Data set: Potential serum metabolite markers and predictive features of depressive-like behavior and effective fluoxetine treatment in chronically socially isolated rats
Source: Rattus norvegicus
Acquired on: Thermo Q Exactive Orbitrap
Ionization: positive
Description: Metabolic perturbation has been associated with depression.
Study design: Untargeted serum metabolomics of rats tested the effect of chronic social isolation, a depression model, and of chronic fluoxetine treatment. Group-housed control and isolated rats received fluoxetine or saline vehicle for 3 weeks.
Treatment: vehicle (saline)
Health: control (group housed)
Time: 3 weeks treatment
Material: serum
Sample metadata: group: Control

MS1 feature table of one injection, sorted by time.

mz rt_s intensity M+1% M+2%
227.034 1213 1.5e5 - -
193.973 1213 1.5e5 - -
296.970 1213 1.4e5 - -
186.018 1213 1.2e5 - -
213.018 1213 1.0e5 - -
186.007 1213 7.3e4 - -
168.010 1213 5.3e4 - -
84.959 1213 5.2e4 - -
340.996 1213 4.7e4 - -
83.040 1213 4.1e4 - -
312.942 1213 4.0e4 - -
83.081 1213 4.0e4 - -
299.970 1213 3.8e4 - -
212.032 1213 3.8e4 - -
142.097 1213 3.3e4 - -
310.986 1213 3.3e4 - -
241.049 1213 3.0e4 - -
143.011 1213 2.9e4 - -
81.520 1213 2.9e4 - -
326.930 1213 2.6e4 - -
200.034 1213 2.5e4 - -
221.092 1213 2.2e4 - -
98.975 1213 2.1e4 - -
157.133 1213 2.1e4 - -
209.036 1213 2.0e4 - -
84.081 1216 9.7e5 - -
132.102 1216 7.4e5 - -
167.007 1216 6.0e4 - -
189.073 1216 5.9e4 - -
225.029 1216 3.7e4 - -
143.997 1216 3.6e4 - -
154.005 1216 3.1e4 - -
288.921 1216 2.6e4 - -
140.107 1216 2.6e4 - -
438.944 1216 2.0e4 - -
83.058 1219 3.0e5 - -
83.068 1219 5.8e4 - -
220.934 1219 5.3e4 - -
207.989 1219 3.8e4 - -
200.023 1219 3.2e4 - -
75.055 1219 3.0e4 - -
323.931 1219 2.8e4 - -
184.003 1219 2.7e4 - -
198.010 1219 2.2e4 - -
103.123 1223 5.6e5 7 -
83.065 1223 9.6e4 - -
174.081 1223 2.4e4 - -
252.126 1223 2.4e4 - -
101.079 1226 2.2e5 - -
264.960 1226 3.2e4 - -
332.947 1226 2.4e4 - -
172.058 1229 2.1e4 - -
153.102 1233 1.9e4 - -
139.018 1236 5.6e5 - -
83.068 1236 4.9e4 - -
134.071 1236 2.4e4 - -
144.982 1239 7.0e5 - -
83.058 1239 3.3e5 - -
61.029 1239 1.8e5 - -
274.139 1239 6.6e4 - -
190.979 1239 2.5e4 - -
113.060 1239 2.2e4 - -
146.165 1252 9.5e5 - -
90.055 1252 5.8e5 - -
188.176 1252 4.6e4 - -
83.058 1262 3.8e5 - -
218.161 1262 4.2e4 - -
238.027 1262 2.2e4 - -
164.067 1262 2.1e4 - -
132.102 1269 6.4e5 - -
124.039 1269 2.3e5 - -
160.181 1269 9.5e4 - -
228.232 1269 5.5e4 - -
196.126 1269 3.9e4 - -
105.070 1269 2.1e4 - -
238.115 1269 2.1e4 - -
235.089 1269 2.1e4 - -
270.977 1273 2.6e4 - -
72.081 1283 1.5e6 10 -
114.091 1283 2.7e5 - -
83.080 1283 3.7e4 - -
104.107 1286 1.3e6 - -
118.086 1286 1.3e6 - -
144.982 1286 7.6e5 - -
90.055 1286 5.6e5 - -
125.015 1286 3.2e5 - -
163.031 1286 3.6e4 - -
132.102 1289 6.7e5 - -
74.060 1289 4.7e5 - -
114.066 1289 3.7e5 - -
130.086 1289 3.3e5 - -
61.029 1289 2.1e5 - -
135.003 1289 1.1e5 - -
355.154 1289 8.1e4 - -
236.083 1289 4.3e4 - -
107.967 1289 4.3e4 - -
90.104 1289 1.9e4 - -
83.068 1293 5.5e4 - -
83.040 1293 3.9e4 - -
83.081 1293 3.8e4 - -
114.066 1303 3.6e5 - -
141.113 1303 2.4e5 - -
82.048 1303 1.8e5 - -
106.086 1303 2.2e4 - -
80.948 1306 6.3e4 - -
83.069 1316 4.4e4 - -
82.945 1319 1.9e4 - -
189.171 1322 2.5e4 - -
123.091 1322 2.2e4 - -
174.135 1329 2.3e5 7 -
139.988 1332 8.5e5 5 -
64.016 1332 7.0e5 - -
132.102 1332 5.8e5 - -
83.058 1332 3.4e5 - -
83.065 1332 5.2e4 - -
104.107 1336 1.3e6 - -
102.055 1336 2.6e5 - -
131.533 1336 6.1e4 - -
111.020 1336 4.3e4 - -
195.087 1336 2.1e4 - -
167.106 1336 1.9e4 - -
226.012 1339 3.7e5 8 35
140.995 1339 4.7e4 - -
202.994 1339 3.9e4 - -
83.040 1339 3.8e4 - -
215.983 1339 2.9e4 - -
83.071 1339 2.6e4 - -
230.005 1339 2.4e4 - -
255.972 1339 2.2e4 - -
139.988 1342 9.9e5 4 37
184.985 1342 8.1e5 5 36
199.001 1342 6.9e5 6 39
181.014 1342 6.4e5 6 38
320.217 1342 1.6e5 - -
182.022 1342 8.4e4 - -
188.978 1342 4.5e4 - -
184.017 1342 3.7e4 - -
98.961 1342 3.1e4 - -
156.990 1342 2.9e4 - -
143.958 1342 2.7e4 - -
157.974 1342 2.6e4 - -
166.999 1342 2.3e4 - -
142.991 1342 2.0e4 - -
217.979 1342 2.0e4 - -
211.946 1342 1.9e4 - -
141.113 1346 2.5e5 - -
143.981 1346 4.2e4 - -
81.047 1346 3.8e4 - -
132.531 1346 3.0e4 - -
74.060 1349 3.9e5 - -
132.102 1362 5.5e5 - -
83.068 1366 7.4e4 - -
251.159 1366 5.6e4 - -
185.983 1366 5.5e4 - -
140.985 1366 3.1e4 - -
83.046 1366 2.7e4 - -
199.999 1366 2.6e4 - -
88.076 1369 1.5e6 - -
84.081 1369 9.7e5 - -
64.016 1369 6.8e5 - -
84.057 1369 3.9e5 - -
60.056 1369 3.2e5 - -
114.091 1369 3.1e5 - -
69.045 1369 1.3e5 - -
189.073 1369 6.4e4 - -
388.341 1369 3.5e4 - -
242.925 1369 2.3e4 - -
236.906 1369 2.1e4 - -
188.128 1369 2.1e4 - -
212.149 1372 8.2e4 - -
100.072 1372 3.8e4 - -
243.017 1372 2.7e4 - -
138.995 1376 1.7e6 1 -
224.011 1376 1.1e6 6 -
196.016 1376 8.2e5 6 -
180.989 1376 5.2e5 5 11
180.021 1376 5.0e5 4 -
110.020 1376 5.0e5 - -
169.977 1376 4.3e5 - -
153.011 1376 4.1e5 - -
141.958 1376 4.1e5 - -
155.974 1376 3.5e5 - -
195.005 1376 3.2e5 6 11
137.987 1376 2.8e5 - -
157.006 1376 2.6e5 - -
328.914 1376 2.6e5 16 -
152.995 1376 2.5e5 - -
128.950 1376 2.4e5 - -
113.963 1376 2.4e5 - -
181.988 1376 1.9e5 - -
111.984 1376 1.5e5 - -
201.991 1376 1.3e5 - -
342.930 1376 1.2e5 - -
103.955 1376 1.1e5 - -
97.968 1376 1.1e5 - -
183.985 1376 1.1e5 - -
331.914 1376 1.1e5 - -
179.014 1376 9.4e4 - -
137.000 1376 8.5e4 - -
139.998 1376 8.0e4 - -
